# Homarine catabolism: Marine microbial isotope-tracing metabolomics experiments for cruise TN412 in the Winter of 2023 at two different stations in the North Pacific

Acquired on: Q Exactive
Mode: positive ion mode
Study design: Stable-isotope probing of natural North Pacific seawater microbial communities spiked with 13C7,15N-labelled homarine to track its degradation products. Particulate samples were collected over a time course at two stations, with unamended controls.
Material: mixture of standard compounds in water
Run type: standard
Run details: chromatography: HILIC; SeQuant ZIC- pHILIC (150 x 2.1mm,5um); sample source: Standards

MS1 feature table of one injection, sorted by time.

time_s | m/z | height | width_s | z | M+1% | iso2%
642 | 96.056 | 7.8e4 | 6 | - | - | -
642 | 168.069 | 7.2e4 | 6 | - | - | -
642 | 111.067 | 7.0e4 | 6 | - | - | -
642 | 82.066 | 6.6e4 | 5 | - | - | -
642 | 217.108 | 6.4e4 | 6 | - | - | -
642 | 115.123 | 5.9e4 | 53 | - | - | -
642 | 132.102 | 4.7e4 | 13 | - | - | -
642 | 121.065 | 4.4e4 | 6 | - | - | -
644 | 195.974 | 3.5e4 | 17 | - | - | -
645 | 219.989 | 4.4e4 | 19 | - | - | -
645 | 122.970 | 3.9e4 | 15 | - | - | -
645 | 125.020 | 3.1e4 | 6 | - | - | -
645 | 222.953 | 3.0e4 | 17 | - | - | -
646 | 91.030 | 5.6e4 | 40 | - | - | -
647 | 113.110 | 1.2e5 | 9 | - | - | -
647 | 206.040 | 8.6e4 | 9 | - | - | -
647 | 247.054 | 6.0e4 | 9 | - | - | -
647 | 246.020 | 5.9e4 | 5 | - | - | -
647 | 274.274 | 5.1e4 | 34 | - | - | -
647 | 316.189 | 4.6e4 | 18 | - | - | -
647 | 445.165 | 4.4e4 | 10 | - | - | -
647 | 80.980 | 3.9e4 | 19 | - | - | -
647 | 199.169 | 3.6e4 | 16 | - | - | -
647 | 180.044 | 3.5e4 | 17 | - | - | -
647 | 60.058 | 3.5e4 | 22 | - | - | -
648 | 184.058 | 1.5e5 | 9 | - | - | -
648 | 228.022 | 4.7e4 | 8 | - | - | -
648 | 336.326 | 3.9e4 | 31 | - | - | -
648 | 457.114 | 3.7e4 | 7 | - | - | -
648 | 470.109 | 3.5e4 | 7 | - | - | -
648 | 227.165 | 3.1e4 | 22 | - | - | -
648 | 237.987 | 2.7e4 | 8 | - | - | -
649 | 306.118 | 1.6e5 | 11 | - | - | -
649 | 161.542 | 5.8e4 | 6 | - | - | -
649 | 162.613 | 4.9e4 | 6 | - | - | -
649 | 163.073 | 2.1e5 | 9 | - | - | -
649 | 412.057 | 6.0e4 | 7 | - | - | -
649 | 177.055 | 5.6e4 | 27 | - | - | -
649 | 216.095 | 5.0e4 | 50 | - | - | -
649 | 400.244 | 4.2e4 | 50 | - | - | -
649 | 392.288 | 3.5e4 | 28 | - | - | -
649 | 383.400 | 3.4e4 | 20 | - | - | -
650 | 95.050 | 1.0e5 | 14 | - | - | -
650 | 225.072 | 4.2e4 | 6 | - | - | -
650 | 306.026 | 3.8e4 | 14 | - | - | -
650 | 140.997 | 3.5e4 | 22 | - | - | -
650 | 460.123 | 3.2e4 | 12 | - | - | -
650 | 114.128 | 3.0e4 | 11 | - | - | -
650 | 99.057 | 2.8e4 | 7 | - | - | -
650 | 89.108 | 2.6e4 | 18 | - | - | -
651 | 250.051 | 1.6e5 | 16 | - | - | -
651 | 391.175 | 1.5e5 | 16 | - | - | -
651 | 128.071 | 9.3e4 | 15 | - | - | -
651 | 112.062 | 5.3e4 | 7 | - | - | -
651 | 109.102 | 4.3e4 | 42 | - | - | -
651 | 412.977 | 3.8e4 | 12 | - | - | -
651 | 284.197 | 3.2e4 | 39 | - | - | -
652 | 165.067 | 1.2e5 | 35 | - | - | -
652 | 229.068 | 7.6e4 | 10 | - | - | -
652 | 213.094 | 6.3e4 | 20 | - | - | -
652 | 308.134 | 5.9e4 | 13 | - | - | -
652 | 261.121 | 5.0e4 | 7 | - | - | -
652 | 304.992 | 4.0e4 | 11 | - | - | -
652 | 241.004 | 3.9e4 | 34 | - | - | -
652 | 339.264 | 3.2e4 | 23 | - | - | -
653 | 268.067 | 2.5e5 | 10 | 1 | 19 | -
653 | 431.117 | 2.3e5 | 6 | - | - | -
653 | 243.027 | 2.1e5 | 12 | - | - | -
653 | 271.017 | 1.7e5 | 14 | - | - | -
653 | 289.015 | 1.7e5 | 13 | 1 | 21 | -
653 | 453.099 | 6.9e4 | 7 | - | - | -
653 | 311.009 | 6.8e4 | 9 | - | - | -
653 | 266.124 | 6.4e4 | 15 | - | - | -
653 | 354.986 | 6.0e4 | 14 | - | - | -
653 | 394.979 | 4.9e4 | 14 | - | - | -
653 | 329.007 | 4.7e4 | 19 | - | - | -
653 | 348.039 | 4.6e4 | 11 | - | - | -
653 | 460.950 | 3.6e4 | 10 | - | - | -
653 | 384.150 | 3.4e4 | 6 | - | - | -
653 | 257.267 | 3.2e4 | 36 | - | - | -
653 | 90.526 | 3.1e4 | 8 | - | - | -
653 | 140.021 | 3.1e4 | 22 | - | - | -
654 | 290.049 | 1.7e5 | 14 | 1 | 28 | 29
654 | 73.029 | 1.1e5 | 10 | - | - | -
654 | 126.055 | 6.4e4 | 11 | - | - | -
654 | 114.055 | 5.8e4 | 13 | - | - | -
654 | 77.039 | 5.2e4 | 43 | - | - | -
654 | 284.044 | 4.2e4 | 11 | - | - | -
654 | 365.105 | 3.2e4 | 5 | - | - | -
655 | 243.095 | 1.1e5 | 16 | - | - | -
655 | 381.148 | 7.2e4 | 11 | - | - | -
655 | 159.031 | 5.5e4 | 22 | - | - | -
655 | 118.035 | 4.2e4 | 39 | - | - | -
655 | 110.097 | 3.9e4 | 43 | - | - | -
655 | 157.097 | 3.4e4 | 13 | - | - | -
655 | 226.180 | 2.9e4 | 33 | - | - | -
655 | 97.065 | 2.8e4 | 29 | - | - | -
656 | 96.045 | 7.0e4 | 25 | - | - | -
656 | 187.060 | 6.0e4 | 12 | - | - | -
656 | 477.033 | 3.3e4 | 10 | - | - | -
656 | 206.103 | 2.6e4 | 8 | - | - | -
657 | 236.113 | 9.0e4 | 17 | - | - | -
657 | 204.053 | 7.8e4 | 23 | - | - | -
657 | 218.043 | 4.4e4 | 17 | - | - | -
657 | 234.185 | 4.1e4 | 12 | - | - | -
657 | 105.045 | 3.1e4 | 4 | - | - | -
658 | 176.092 | 8.3e4 | 13 | - | - | -
658 | 193.095 | 5.1e4 | 18 | - | - | -
658 | 117.055 | 3.9e4 | 13 | - | - | -
658 | 207.075 | 3.8e4 | 10 | - | - | -
658 | 256.166 | 3.1e4 | 17 | - | - | -
658 | 343.296 | 2.9e4 | 23 | - | - | -
659 | 241.068 | 1.6e5 | 15 | - | - | -
659 | 208.118 | 7.5e4 | 14 | - | - | -
659 | 173.081 | 7.0e4 | 12 | - | - | -
659 | 126.055 | 6.4e4 | 15 | - | - | -
659 | 219.086 | 5.2e4 | 12 | - | - | -
659 | 72.045 | 4.6e4 | 16 | - | - | -
659 | 71.050 | 3.1e4 | 16 | - | - | -
659 | 430.068 | 3.1e4 | 10 | - | - | -
659 | 139.123 | 2.7e4 | 23 | - | - | -
659 | 153.139 | 2.6e4 | 20 | - | - | -
659 | 99.044 | 2.6e4 | 11 | - | - | -
659 | 191.092 | 1.9e5 | 12 | - | - | -
659 | 201.076 | 8.4e4 | 14 | - | - | -
659 | 236.149 | 6.7e4 | 6 | - | - | -
661 | 164.029 | 1.1e5 | 10 | - | - | -
661 | 182.028 | 4.0e4 | 12 | - | - | -
661 | 327.972 | 3.2e4 | 8 | - | - | -
661 | 126.092 | 2.8e4 | 20 | - | - | -
661 | 89.060 | 2.6e4 | 16 | - | - | -
662 | 370.046 | 6.0e4 | 11 | - | - | -
662 | 168.044 | 4.1e4 | 17 | - | - | -
662 | 95.019 | 3.1e4 | 13 | - | - | -
662 | 382.130 | 3.0e4 | 30 | - | - | -
662 | 383.400 | 3.0e4 | 30 | - | - | -
663 | 180.062 | 3.8e4 | 7 | - | - | -
663 | 97.089 | 3.5e4 | 34 | - | - | -
664 | 99.532 | 2.8e4 | 11 | - | - | -
664 | 149.060 | 2.6e4 | 24 | - | - | -
665 | 104.107 | 3.6e4 | 11 | - | - | -
665 | 144.928 | 3.5e4 | 26 | - | - | -
665 | 89.108 | 2.9e4 | 7 | - | - | -
666 | 204.010 | 7.3e4 | 12 | - | - | -
666 | 269.981 | 3.2e4 | 12 | - | - | -
667 | 121.973 | 3.9e4 | 29 | - | - | -
667 | 324.077 | 3.5e4 | 39 | - | - | -
667 | 94.547 | 3.5e4 | 11 | - | - | -
667 | 341.104 | 3.4e4 | 27 | - | - | -
668 | 120.972 | 2.2e5 | 35 | - | - | -
668 | 199.169 | 4.1e4 | 23 | - | - | -
668 | 353.936 | 3.4e4 | 29 | - | - | -
668 | 193.134 | 3.2e4 | 32 | - | - | -
668 | 245.935 | 2.9e4 | 18 | - | - | -
668 | 101.985 | 2.7e4 | 31 | - | - | -
668 | 204.942 | 2.6e4 | 19 | - | - | -
669 | 274.090 | 2.1e5 | 15 | 1 | 22 | -
669 | 284.927 | 6.5e4 | 18 | - | - | -
669 | 399.109 | 2.8e4 | 19 | - | - | -
669 | 383.218 | 2.7e4 | 28 | - | - | -
670 | 260.912 | 5.5e4 | 21 | - | - | -
670 | 296.072 | 4.7e4 | 16 | - | - | -
670 | 185.053 | 3.6e4 | 8 | - | - | -
670 | 316.189 | 3.0e4 | 39 | - | - | -
671 | 236.953 | 4.7e4 | 24 | - | - | -
671 | 245.969 | 2.8e4 | 23 | - | - | -
671 | 235.101 | 5.7e4 | 17 | - | - | -
671 | 228.934 | 3.0e4 | 14 | - | - | -
671 | 274.910 | 2.8e4 | 19 | - | - | -
671 | 245.096 | 2.5e4 | 21 | - | - | -
672 | 84.045 | 1.5e5 | 12 | - | - | -
672 | 145.061 | 6.9e4 | 11 | - | - | -
672 | 93.041 | 4.4e4 | 43 | - | - | -
672 | 105.045 | 2.9e4 | 15 | - | - | -
672 | 215.164 | 2.8e4 | 14 | - | - | -
673 | 122.970 | 3.6e4 | 32 | - | - | -
674 | 84.012 | 9.3e4 | 77 | - | - | -
674 | 222.953 | 4.0e4 | 20 | - | - | -
674 | 221.023 | 3.1e4 | 19 | - | - | -
674 | 127.087 | 3.0e4 | 12 | - | - | -
675 | 77.039 | 3.2e4 | 14 | - | - | -
675 | 142.054 | 2.9e4 | 28 | - | - | -
675 | 218.955 | 2.5e4 | 18 | - | - | -
676 | 244.935 | 9.2e4 | 25 | - | - | -
676 | 198.950 | 2.7e4 | 20 | - | - | -
676 | 286.925 | 2.5e4 | 5 | - | - | -
677 | 101.026 | 5.4e4 | 12 | - | - | -
677 | 237.987 | 4.9e4 | 29 | - | - | -
677 | 82.053 | 3.0e4 | 18 | - | - | -
678 | 95.050 | 1.2e5 | 58 | - | - | -
678 | 338.056 | 2.7e4 | 26 | - | - | -
679 | 93.045 | 2.1e5 | 22 | - | - | -
679 | 188.942 | 6.2e4 | 26 | - | - | -
680 | 223.987 | 3.5e4 | 23 | - | - | -
680 | 157.029 | 3.2e4 | 30 | - | - | -
680 | 136.950 | 3.1e4 | 27 | - | - | -
680 | 303.959 | 3.1e4 | 22 | - | - | -
680 | 203.956 | 2.9e4 | 24 | - | - | -
680 | 96.056 | 2.7e4 | 20 | - | - | -
680 | 112.051 | 2.6e4 | 9 | - | - | -
681 | 261.946 | 3.5e4 | 27 | - | - | -
681 | 80.980 | 3.0e4 | 35 | - | - | -
682 | 157.074 | 1.5e5 | 19 | - | - | -
682 | 111.069 | 5.0e4 | 25 | - | - | -
682 | 302.925 | 3.4e4 | 25 | - | - | -
682 | 200.041 | 2.9e4 | 9 | - | - | -
683 | 90.526 | 4.9e4 | 18 | - | - | -
683 | 154.948 | 4.7e4 | 18 | - | - | -
683 | 246.932 | 3.0e4 | 11 | - | - | -
683 | 219.073 | 2.9e4 | 15 | - | - | -
683 | 150.027 | 2.9e4 | 29 | - | - | -
683 | 218.039 | 2.8e4 | 11 | - | - | -
684 | 94.547 | 6.2e4 | 10 | - | - | -
684 | 313.144 | 4.1e4 | 59 | - | - | -
684 | 199.042 | 2.8e4 | 27 | - | - | -
684 | 135.102 | 2.8e4 | 33 | - | - | -
685 | 194.078 | 5.2e4 | 13 | - | - | -
685 | 111.039 | 4.9e4 | 21 | - | - | -
685 | 153.139 | 2.6e4 | 10 | - | - | -
686 | 178.059 | 1.6e5 | 17 | - | - | -
686 | 180.073 | 7.5e4 | 9 | - | - | -
686 | 192.009 | 6.6e4 | 12 | - | - | -
686 | 304.025 | 5.9e4 | 13 | - | - | -
686 | 354.099 | 4.7e4 | 11 | - | - | -
686 | 313.000 | 3.3e4 | 20 | - | - | -
686 | 163.033 | 3.0e4 | 12 | - | - | -
686 | 269.011 | 2.8e4 | 20 | - | - | -
687 | 222.086 | 7.1e4 | 11 | - | - | -
687 | 187.060 | 5.8e4 | 12 | - | - | -
688 | 234.918 | 3.0e5 | 6 | - | - | -
688 | 139.050 | 2.9e5 | 4 | - | - | -
688 | 87.056 | 2.7e5 | 4 | - | - | -
688 | 227.053 | 2.5e5 | 6 | - | - | -
688 | 232.120 | 2.5e5 | 4 | - | - | -
688 | 176.093 | 2.4e5 | 6 | - | - | -
688 | 157.097 | 2.1e5 | 5 | - | - | -
688 | 116.071 | 2.1e5 | 5 | - | - | -
688 | 100.040 | 1.9e5 | 5 | - | - | -
688 | 81.045 | 1.8e5 | 6 | - | - | -
688 | 84.045 | 1.7e5 | 4 | - | - | -
688 | 222.098 | 1.5e5 | 4 | - | - | -
688 | 168.946 | 1.5e5 | 5 | - | - | -
688 | 113.108 | 1.5e5 | 5 | - | - | -
688 | 111.067 | 1.3e5 | 4 | - | - | -
688 | 236.114 | 1.3e5 | 7 | - | - | -
688 | 161.092 | 1.0e5 | 4 | - | - | -
688 | 244.119 | 9.6e4 | 5 | - | - | -
688 | 233.113 | 9.3e4 | 5 | - | - | -
688 | 130.086 | 8.7e4 | 7 | - | - | -
688 | 82.066 | 8.6e4 | 5 | - | - | -
688 | 205.071 | 8.4e4 | 6 | - | - | -
688 | 88.051 | 8.3e4 | 6 | - | - | -
688 | 217.108 | 8.2e4 | 7 | - | - | -
688 | 89.035 | 8.0e4 | 5 | - | - | -
688 | 235.081 | 6.9e4 | 22 | - | - | -
688 | 286.027 | 6.0e4 | 10 | - | - | -
688 | 158.081 | 5.8e4 | 28 | - | - | -
688 | 257.152 | 5.1e4 | 7 | - | - | -
688 | 152.047 | 4.9e4 | 11 | - | - | -
688 | 279.159 | 4.6e4 | 60 | - | - | -
688 | 114.128 | 4.4e4 | 13 | - | - | -
689 | 340.036 | 1.1e5 | 8 | - | - | -
689 | 182.024 | 3.7e4 | 29 | - | - | -
689 | 330.114 | 3.2e4 | 6 | - | - | -
689 | 105.045 | 3.0e4 | 14 | - | - | -
689 | 248.170 | 2.7e4 | 13 | - | - | -
689 | 284.197 | 2.6e4 | 12 | - | - | -
689 | 298.097 | 2.6e4 | 16 | - | - | -
690 | 114.055 | 2.4e5 | 11 | - | - | -
690 | 68.050 | 2.0e5 | 11 | - | - | -
690 | 264.046 | 1.5e5 | 12 | - | - | -
690 | 113.109 | 8.9e4 | 12 | - | - | -
690 | 305.059 | 8.2e4 | 16 | - | - | -
690 | 343.154 | 7.8e4 | 7 | - | - | -
690 | 133.062 | 6.1e4 | 11 | - | - | -
690 | 328.082 | 3.0e4 | 7 | - | - | -
690 | 123.955 | 2.7e4 | 10 | - | - | -
691 | 250.051 | 1.3e5 | 15 | - | - | -
691 | 312.105 | 8.4e4 | 13 | - | - | -
691 | 236.088 | 6.1e4 | 8 | - | - | -
691 | 334.087 | 5.5e4 | 11 | - | - | -
691 | 356.081 | 5.4e4 | 16 | - | - | -
692 | 82.538 | 1.4e5 | 29 | - | - | -
692 | 382.046 | 7.3e4 | 10 | - | - | -
692 | 374.078 | 6.8e4 | 13 | - | - | -
692 | 154.047 | 3.5e4 | 8 | - | - | -
692 | 329.280 | 2.5e4 | 9 | - | - | -
693 | 334.099 | 8.8e4 | 16 | - | - | -
693 | 60.058 | 5.7e4 | 13 | - | - | -
693 | 91.042 | 3.8e4 | 42 | - | - | -
694 | 283.077 | 1.3e5 | 12 | - | - | -
694 | 296.066 | 7.8e4 | 11 | - | - | -
694 | 158.015 | 3.5e4 | 8 | - | - | -
694 | 95.061 | 1.3e5 | 37 | - | - | -
694 | 136.022 | 9.6e4 | 146 | - | - | -
694 | 236.073 | 8.8e4 | 12 | - | - | -
694 | 94.546 | 7.7e4 | 29 | - | - | -
694 | 491.180 | 7.2e4 | 10 | - | - | -
694 | 343.165 | 5.8e4 | 11 | - | - | -
694 | 213.094 | 4.6e4 | 21 | - | - | -
694 | 116.107 | 4.5e4 | 21 | - | - | -
695 | 336.087 | 1.1e5 | 10 | - | - | -
695 | 98.985 | 6.6e4 | 11 | - | - | -
695 | 240.142 | 6.4e4 | 27 | - | - | -
695 | 160.023 | 3.6e4 | 45 | - | - | -
696 | 77.039 | 5.8e4 | 13 | - | - | -
696 | 123.979 | 3.7e4 | 10 | - | - | -
697 | 184.073 | 1.1e5 | 12 | - | - | -
697 | 302.074 | 9.2e4 | 6 | - | - | -
697 | 132.472 | 7.6e4 | 7 | - | - | -
697 | 382.058 | 7.4e4 | 11 | - | - | -
697 | 131.684 | 7.2e4 | 7 | - | - | -
697 | 124.004 | 5.5e4 | 151 | - | - | -
697 | 118.123 | 4.1e4 | 15 | - | - | -
697 | 115.123 | 3.6e4 | 26 | - | - | -
698 | 440.111 | 2.5e5 | 9 | - | - | -
698 | 281.096 | 1.6e5 | 10 | - | - | -
698 | 320.072 | 1.1e5 | 13 | - | - | -
698 | 125.000 | 5.0e4 | 9 | - | - | -
698 | 336.326 | 4.1e4 | 19 | - | - | -
698 | 342.054 | 3.4e4 | 5 | - | - | -
699 | 96.089 | 1.9e5 | 183 | - | - | -
699 | 321.106 | 1.2e5 | 10 | - | - | -
699 | 110.097 | 4.7e4 | 21 | - | - | -
699 | 84.064 | 4.4e4 | 7 | - | - | -
699 | 378.063 | 4.1e4 | 5 | - | - | -
700 | 284.927 | 5.8e4 | 13 | - | - | -
700 | 263.070 | 5.4e4 | 8 | - | - | -
700 | 67.055 | 4.4e4 | 46 | - | - | -
700 | 142.086 | 4.3e4 | 44 | - | - | -
701 | 122.970 | 5.5e4 | 11 | - | - | -
702 | 113.110 | 1.0e5 | 33 | - | - | -
702 | 171.065 | 6.1e4 | 12 | - | - | -
702 | 211.058 | 5.7e4 | 6 | - | - | -
702 | 216.095 | 5.2e4 | 32 | - | - | -
702 | 206.103 | 5.1e4 | 15 | - | - | -
703 | 244.935 | 9.1e4 | 29 | 1 | 21 | -
703 | 292.908 | 5.3e4 | 14 | - | - | -
703 | 198.185 | 4.7e4 | 28 | - | - | -
703 | 168.946 | 3.6e4 | 24 | - | - | -
704 | 313.143 | 4.8e4 | 23 | - | - | -
704 | 157.074 | 2.9e4 | 5 | - | - | -
704 | 234.185 | 2.6e4 | 5 | - | - | -
705 | 133.061 | 2.7e5 | 5 | - | - | -
705 | 129.066 | 4.9e4 | 24 | - | - | -
705 | 209.038 | 4.1e4 | 13 | - | - | -
706 | 363.089 | 1.0e5 | 38 | - | - | -
706 | 191.040 | 3.8e4 | 15 | - | - | -
706 | 397.057 | 3.4e4 | 12 | - | - | -
707 | 113.060 | 1.1e5 | 16 | - | - | -
707 | 102.022 | 7.2e4 | 48 | - | - | -
707 | 210.073 | 6.1e4 | 11 | - | - | -
707 | 130.159 | 4.1e4 | 58 | - | - | -
707 | 102.128 | 3.7e4 | 36 | - | - | -
707 | 226.053 | 3.0e4 | 33 | - | - | -
707 | 135.102 | 2.8e4 | 147 | - | - | -
707 | 143.107 | 2.6e4 | 12 | - | - | -
708 | 101.071 | 1.8e5 | 14 | - | - | -
708 | 278.049 | 4.7e4 | 13 | - | - | -
708 | 139.050 | 3.7e4 | 13 | - | - | -
708 | 262.129 | 2.9e4 | 28 | - | - | -
708 | 274.057 | 2.6e4 | 25 | - | - | -
708 | 124.051 | 2.5e4 | 6 | - | - | -
709 | 169.058 | 2.0e5 | 12 | - | - | -
709 | 228.232 | 4.1e4 | 83 | - | - | -
709 | 392.288 | 3.8e4 | 24 | - | - | -
709 | 234.918 | 3.5e4 | 22 | - | - | -
709 | 277.015 | 3.4e4 | 12 | - | - | -
709 | 160.097 | 3.2e4 | 21 | - | - | -
709 | 100.040 | 3.2e4 | 62 | - | - | -
709 | 219.048 | 3.0e4 | 5 | - | - | -
709 | 320.109 | 3.0e4 | 11 | - | - | -
709 | 297.049 | 2.5e4 | 55 | - | - | -
710 | 148.074 | 7.5e4 | 13 | - | - | -
710 | 71.050 | 5.2e4 | 18 | - | - | -
710 | 99.045 | 5.0e4 | 14 | - | - | -
710 | 71.013 | 2.8e4 | 13 | - | - | -
710 | 125.108 | 2.8e4 | 27 | - | - | -
711 | 155.043 | 1.7e5 | 16 | - | - | -
711 | 171.077 | 1.0e5 | 14 | - | - | -
711 | 279.083 | 7.1e4 | 15 | - | - | -
711 | 117.066 | 5.0e4 | 92 | - | - | -
711 | 134.064 | 4.8e4 | 17 | - | - | -
711 | 103.039 | 4.3e4 | 16 | - | - | -
711 | 279.159 | 3.5e4 | 109 | - | - | -
711 | 163.076 | 3.1e4 | 22 | - | - | -
711 | 253.014 | 3.1e4 | 5 | - | - | -
711 | 339.264 | 2.9e4 | 26 | - | - | -
711 | 304.249 | 2.7e4 | 5 | - | - | -
713 | 235.015 | 3.5e4 | 17 | - | - | -
713 | 199.007 | 3.4e4 | 19 | - | - | -
714 | 195.023 | 6.9e4 | 16 | - | - | -
714 | 195.093 | 5.4e4 | 17 | - | - | -
714 | 60.058 | 4.8e4 | 8 | - | - | -
714 | 196.089 | 4.6e4 | 15 | - | - | -
714 | 396.186 | 4.2e4 | 12 | - | - | -
714 | 112.050 | 3.6e4 | 7 | - | - | -
714 | 239.985 | 2.6e4 | 27 | - | - | -
715 | 206.048 | 4.2e4 | 7 | - | - | -
715 | 166.071 | 2.7e4 | 8 | - | - | -
